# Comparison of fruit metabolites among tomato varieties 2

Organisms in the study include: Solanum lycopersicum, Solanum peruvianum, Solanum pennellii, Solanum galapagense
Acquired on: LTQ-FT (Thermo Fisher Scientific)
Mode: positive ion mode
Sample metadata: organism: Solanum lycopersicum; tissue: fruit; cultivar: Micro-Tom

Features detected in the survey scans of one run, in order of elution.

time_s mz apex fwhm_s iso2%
1374 810.379 1.2e4 15 -
1374 812.421 1.1e4 18 -
1374 391.285 9.8e3 37 -
1376 142.098 6.1e4 16 -
1376 379.039 5.6e4 60 -
1376 199.030 1.0e4 25 -
1378 377.042 5.9e4 33 -
1380 379.040 5.1e4 18 -
1380 249.206 3.2e4 17 -
1380 457.156 1.6e4 10 -
1380 818.915 1.3e4 36 -
1380 810.885 1.0e4 14 -
1382 540.948 4.7e4 44 -
1382 457.201 3.0e4 9 -
1384 266.233 3.1e4 21 -
1384 143.118 1.5e4 17 -
1384 308.001 1.4e4 22 -
1384 1103.704 1.0e4 34 -
1384 609.242 7.2e3 16 -
1386 142.098 6.7e4 9 -
1386 811.922 2.5e4 179 -
1386 541.267 8.4e3 24 -
1388 679.302 6.3e4 7 -
1390 609.300 1.3e4 165 -
1395 1456.574 6.9e4 7 -
1395 1456.632 5.3e4 10 -
1395 539.615 4.0e4 16 -
1395 1495.775 3.6e4 14 -
1395 359.749 3.5e4 16 -
1395 269.808 3.5e4 14 -
1395 269.813 3.5e4 16 -
1395 359.744 3.4e4 19 -
1395 1457.465 3.2e4 7 -
1397 1094.167 3.0e4 7 -
1397 1092.882 2.5e4 11 -
1400 143.118 1.5e4 53 -
1402 1215.791 5.3e4 5 -
1402 1108.219 3.6e4 7 -
1402 1476.343 3.2e4 7 -
1405 1093.315 6.4e3 10 -
1407 377.042 5.6e4 23 -
1407 435.136 3.1e4 10 -
1407 679.313 2.8e4 7 -
1407 1093.453 1.7e4 7 -
1408 810.439 1.3e4 15 -
1410 457.202 4.7e4 7 -
1410 266.233 3.4e4 23 -
1412 538.157 4.8e4 9 -
1412 610.213 1.1e4 57 -
1412 294.264 9.5e3 16 -
1414 1129.407 1.6e4 11 -
1414 616.077 1.6e4 7 -
1414 609.241 6.8e3 14 -
1415 1163.790 5.4e4 7 -
1415 249.207 2.2e4 15 -
1415 407.192 2.1e4 13 -
1417 239.212 1.5e4 48 -
1417 198.185 1.5e4 22 -
1419 693.277 2.5e4 10 -
1419 224.186 1.3e4 31 -
1419 378.046 7.5e3 44 -
1421 379.040 5.6e4 41 -
1421 810.398 2.4e4 17 -
1421 195.088 1.1e4 19 -
1423 308.001 1.3e4 17 -
1425 249.206 2.7e4 34 -
1427 551.131 6.2e4 8 -
1429 1101.662 7.0e3 19 -
1431 266.233 3.5e4 38 -
1433 617.317 1.5e4 6 -
1433 198.185 1.3e4 10 -
1435 379.039 6.0e4 12 33
1435 249.206 2.8e4 15 -
1435 391.284 8.0e3 10 -
1435 143.101 4.9e3 10 -
1436 457.207 4.8e4 10 -
1436 543.280 2.9e4 10 -
1439 613.156 3.2e4 15 -
1439 541.282 2.2e4 70 -
1439 207.159 1.3e4 41 -
1439 470.357 6.2e3 18 -
1441 810.433 1.2e4 31 -
1441 325.113 6.0e3 13 -
1441 279.159 5.9e3 13 -
1443 142.098 6.4e4 38 -
1443 235.183 2.9e4 8 -
1445 379.038 5.5e4 19 -
1445 381.036 1.9e4 23 -
1445 1101.663 8.2e3 25 -
1447 377.042 6.1e4 11 -
1447 810.900 2.6e4 71 -
1447 198.185 1.6e4 69 -
1447 1139.654 9.8e3 25 -
1447 625.275 5.3e3 29 -
1449 249.206 3.5e4 14 -
1449 610.303 4.7e3 29 -
1451 224.186 1.5e4 23 -
1451 607.264 6.5e3 15 -
1451 810.448 6.0e3 17 -
1453 142.098 5.8e4 10 -
1453 539.623 1.3e4 15 -
1455 239.212 2.5e4 14 -
1455 199.029 9.9e3 29 -
1457 236.184 5.2e4 25 -
1457 810.377 1.3e4 65 -
1459 378.041 2.6e4 8 -
1459 540.604 1.6e4 88 -
1459 811.436 8.3e3 31 -
1459 609.242 6.2e3 19 -
1462 521.129 4.3e4 10 -
1462 143.118 9.3e3 19 -
1463 810.882 1.4e4 46 -
1463 812.419 1.0e4 41 -
1466 391.284 9.1e3 44 -
1466 380.041 6.1e3 48 -
1468 266.233 3.4e4 48 -
1468 493.301 1.3e4 13 -
1470 249.207 2.7e4 19 -
1470 294.264 1.1e4 27 -
1472 379.039 5.6e4 21 -
1472 545.944 1.1e4 36 -
1472 279.159 6.5e3 11 -
1474 142.098 5.6e4 6 -
1474 143.118 9.6e3 11 -
1476 609.311 5.4e3 25 -
1478 239.212 1.7e4 59 -
1478 613.155 1.6e4 11 -
1480 377.042 6.0e4 13 -
1480 199.029 1.0e4 57 -
1483 324.207 8.0e3 17 -
1485 607.265 6.5e3 26 -
1487 236.184 5.7e4 17 -
1487 812.418 1.1e4 13 -
1487 1120.728 9.3e3 53 -
1489 142.098 6.1e4 33 -
1489 249.206 3.0e4 26 -
1491 379.039 5.1e4 13 -
1491 381.035 1.8e4 41 -
1491 235.175 6.7e3 41 -
1494 236.184 5.2e4 12 -
1494 610.212 6.5e3 35 -
1496 1495.778 1.1e4 23 -
1496 217.040 9.4e3 13 -
1498 207.159 5.1e4 8 -
1498 308.001 1.3e4 28 -
1498 379.033 7.2e3 36 -
1501 377.041 6.3e4 13 -
1501 252.217 4.1e4 11 -
1501 382.029 1.4e4 108 -
1503 541.281 2.3e4 41 -
1503 679.165 1.8e4 7 -
1503 224.183 1.1e4 9 -
1503 236.114 6.7e3 70 -
1507 1101.663 1.1e4 97 -
1509 377.180 2.8e4 8 -
1511 610.294 1.3e4 87 -
1511 143.118 1.1e4 30 -
1513 810.900 2.9e4 14 -
1513 607.265 6.4e3 12 -
1517 142.097 6.0e4 20 -
1517 597.160 3.9e4 12 -
1517 810.373 9.3e3 20 -
1517 819.416 8.6e3 12 -
1519 236.184 5.4e4 42 -
1519 810.934 1.3e4 106 -
1519 541.616 1.2e4 20 -
1521 235.182 3.1e4 12 -
1521 469.354 2.5e4 122 -
1521 381.035 1.9e4 65 -
1521 308.001 1.6e4 40 -
1521 541.270 1.0e4 15 -
1523 143.118 1.1e4 43 -
1525 309.998 1.6e4 140 -
1529 266.233 3.3e4 27 -
1529 541.281 2.5e4 53 -
1529 561.290 1.4e4 17 -
1529 812.419 1.0e4 15 -
1532 379.039 5.5e4 23 -
1532 818.412 1.7e4 21 -
1532 1102.664 7.0e3 17 -
1534 142.098 5.5e4 15 -
1536 377.042 5.6e4 17 -
1536 249.206 2.8e4 29 -
1536 469.354 2.2e4 51 -
1536 525.269 2.2e4 15 -
1538 810.900 2.6e4 13 -
1538 239.212 1.5e4 21 -
1542 810.874 9.8e3 81 -
1544 545.943 1.2e4 36 -
1544 379.034 7.7e3 15 -
1546 377.041 6.3e4 74 -
1546 561.290 1.5e4 7 -
1546 818.394 4.8e3 11 -
1551 541.264 2.5e4 11 -
1551 198.185 1.4e4 45 -
1551 811.383 7.2e3 26 -
1551 380.042 6.9e3 17 -
1553 142.097 5.8e4 46 -
1555 195.088 9.0e3 89 -
1557 812.420 1.0e4 23 -
1557 271.188 6.5e3 11 -
1559 540.939 1.2e4 36 -
1562 1118.685 6.2e3 11 -
1564 294.264 8.0e3 57 -
1564 378.045 5.8e3 33 -
1566 199.029 8.9e3 42 -
1566 810.448 4.9e3 38 -
1567 142.098 5.1e4 8 -
1567 525.269 1.3e4 12 -
1567 289.067 9.7e3 10 -
1567 470.357 8.3e3 38 -
1567 607.265 7.2e3 31 -
1569 377.041 6.0e4 25 -
1569 266.233 3.3e4 40 -
1569 625.276 7.1e3 17 -
1574 382.029 1.3e4 36 -
1576 235.178 2.7e4 76 -
1576 308.001 1.2e4 23 -
1576 376.050 5.6e3 65 -
1578 198.185 1.6e4 67 -
1580 610.212 8.0e3 93 -
1580 217.040 5.7e3 13 -
1584 379.038 6.2e4 59 -
1584 142.097 5.8e4 13 -
1584 541.264 5.4e4 11 -
1586 1120.728 1.2e4 55 -
1586 1118.687 8.0e3 43 -
1586 469.347 5.9e3 23 -
1588 249.206 3.0e4 41 -
1588 810.877 1.2e4 78 -
1588 143.060 6.8e3 45 -
1591 239.212 1.5e4 42 -
1593 224.186 2.1e4 68 -
1593 381.035 2.0e4 122 -
1593 540.622 6.1e3 9 -
1595 379.038 6.1e4 25 -
1595 810.900 2.8e4 28 -
1595 469.354 2.6e4 62 -
1595 199.029 8.6e3 72 -
1595 811.436 6.1e3 23 -
1595 810.448 4.7e3 8 -
1597 142.097 5.8e4 43 -
1599 276.126 1.3e4 15 -
1599 540.938 8.7e3 26 -
1599 236.181 6.6e3 51 -
1599 271.188 6.5e3 23 -
1601 1119.725 2.4e4 276 -
1601 207.159 1.4e4 101 -
1603 265.143 2.4e4 9 -
1603 810.432 1.5e4 219 -
1605 391.284 8.7e3 78 -
1608 378.040 3.3e4 13 -
1608 382.029 1.5e4 59 -
1608 236.114 7.3e3 23 -
1608 541.274 6.5e3 17 -
1610 143.118 1.2e4 80 -
1614 540.621 4.6e3 24 -
1616 266.233 3.3e4 57 -
1616 379.043 4.7e3 15 -
1618 540.939 1.2e4 26 -
1618 1101.662 7.9e3 34 -
1618 394.321 7.6e3 15 -
1620 377.042 6.0e4 11 -
1620 236.184 5.3e4 15 -
1620 294.264 7.5e3 28 -
1620 611.275 5.6e3 38 -
1623 1103.701 1.2e4 32 -
1623 819.414 7.9e3 17 -
1623 1119.690 6.6e3 13 -
1625 324.207 1.1e4 76 -
1625 811.382 5.6e3 26 -
1627 380.041 6.7e3 57 -
1629 239.212 1.5e4 49 -
1629 607.265 1.2e4 82 -
1631 198.185 1.2e4 13 -
1631 377.046 4.4e3 13 -
1633 811.436 5.4e3 25 -
1635 143.101 6.3e3 48 -
1640 541.281 2.2e4 80 -
1640 1139.650 1.4e4 137 -
1640 811.376 6.3e3 14 -
1642 142.097 5.7e4 25 -
1642 195.088 7.3e3 31 -
1644 1118.722 3.5e4 275 -
1644 143.118 1.2e4 10 -
1644 377.035 5.8e3 55 -
1646 236.184 5.1e4 14 -
1646 359.048 4.2e4 12 -
1652 360.051 9.7e3 18 -
1652 1118.687 6.4e3 44 -
1654 551.351 9.3e3 25 -
1656 236.178 7.0e3 37 -
1658 142.098 5.8e4 37 -
1658 469.354 2.3e4 23 -
1658 308.001 1.2e4 82 -
1658 1140.655 1.0e4 124 -
1658 610.303 6.1e3 23 -
1658 379.043 5.5e3 27 -
1662 309.998 1.5e4 31 -
1662 539.622 1.1e4 19 -
1662 294.264 8.0e3 33 -
1662 810.345 5.5e3 31 -
1664 249.206 3.0e4 86 -
1666 810.397 3.8e4 366 -
1666 266.233 3.2e4 6 -
1666 235.182 3.1e4 8 -
1666 239.212 1.1e4 17 -
1668 541.615 9.1e3 35 -
1668 819.411 5.2e3 8 -
1671 810.376 1.5e4 95 -
1673 540.947 5.7e4 293 -
1673 810.949 6.5e3 46 -
1675 541.281 2.6e4 53 -
1675 198.185 1.5e4 25 -
1675 239.212 1.1e4 15 -
1675 1495.788 9.1e3 17 -
1677 199.029 7.4e3 25 -
1679 546.278 9.9e3 29 -
1679 143.118 9.7e3 60 -
1681 609.309 4.7e3 35 -
1685 1124.679 1.6e4 135 -
1685 309.998 1.4e4 19 -
1687 469.354 2.4e4 25 -
1687 540.939 1.2e4 23 -
1687 810.934 1.1e4 49 -
1687 551.854 7.9e3 16 -
1687 545.944 7.8e3 27 -
1690 239.212 1.4e4 18 -
1692 378.039 2.9e4 14 -
1692 195.088 8.1e3 14 -
1695 198.185 1.1e4 22 -
1697 142.097 5.0e4 15 -
1697 271.188 1.3e4 13 -
1697 810.874 1.0e4 17 -
1698 409.048 2.8e4 6 -
1698 308.001 1.4e4 44 -
1698 223.404 9.6e3 19 -
1700 569.102 2.0e4 8 -
1707 818.913 1.4e4 21 -
1710 541.280 2.0e4 14 -
1712 308.001 1.4e4 35 -
1712 540.939 1.1e4 8 -
1712 376.027 7.8e3 12 -
1714 142.097 4.8e4 17 -
1714 266.232 2.7e4 11 -
1714 545.944 1.3e4 13 -
1714 812.418 1.2e4 47 -
1716 1102.664 6.5e3 37 -
1718 239.212 1.4e4 48 -
1720 249.206 3.2e4 49 -
1720 380.041 5.8e3 49 -
1722 359.749 9.8e3 13 -
1722 1118.686 7.5e3 35 -
1724 236.184 5.3e4 21 -
1724 303.086 1.5e4 11 -
1724 540.620 5.3e3 15 -
1726 377.041 7.0e4 101 -
1726 309.998 1.4e4 32 -
1726 324.207 9.1e3 13 -
1726 379.034 8.7e3 15 -
1730 782.552 8.2e3 44 -
1730 811.435 5.0e3 21 -
1730 610.303 3.8e3 15 -
1733 224.186 1.6e4 73 -
1733 541.614 9.0e3 31 -
1733 609.241 4.4e3 17 -
1735 142.097 5.1e4 13 -
1735 539.626 7.9e3 15 -
1735 810.949 3.4e3 17 -
1737 207.159 1.3e4 66 -
1737 217.040 5.3e3 11 -
1737 266.235 4.9e3 21 -
1741 508.267 3.6e4 8 -
1743 379.040 5.4e4 10 -
1745 609.310 4.8e3 16 -
1747 379.038 6.3e4 64 -
1747 382.029 1.4e4 14 -
1747 199.029 5.8e3 51 -
1749 244.191 4.6e4 6 -
1749 541.281 3.4e4 58 -
1751 273.076 5.0e4 10 -
1751 540.939 1.2e4 27 -
1751 1125.682 6.3e3 18 -
1753 244.191 6.2e4 10 -
1753 415.198 7.5e3 33 -
1753 249.203 4.0e3 18 -
1755 309.998 1.5e4 66 -
1755 377.045 3.8e3 10 -
1757 378.046 7.2e3 19 -
1759 143.060 1.1e4 10 -
1764 539.612 9.7e3 22 -
1764 761.589 4.8e3 14 -
1766 746.378 1.4e4 28 -
1766 541.275 9.9e3 34 -
1768 195.088 6.2e3 20 -
1768 781.557 6.1e3 8 -
1770 380.041 7.5e3 22 -
1770 811.436 6.6e3 46 -
1770 379.044 5.7e3 24 -
1772 308.001 1.4e4 37 -
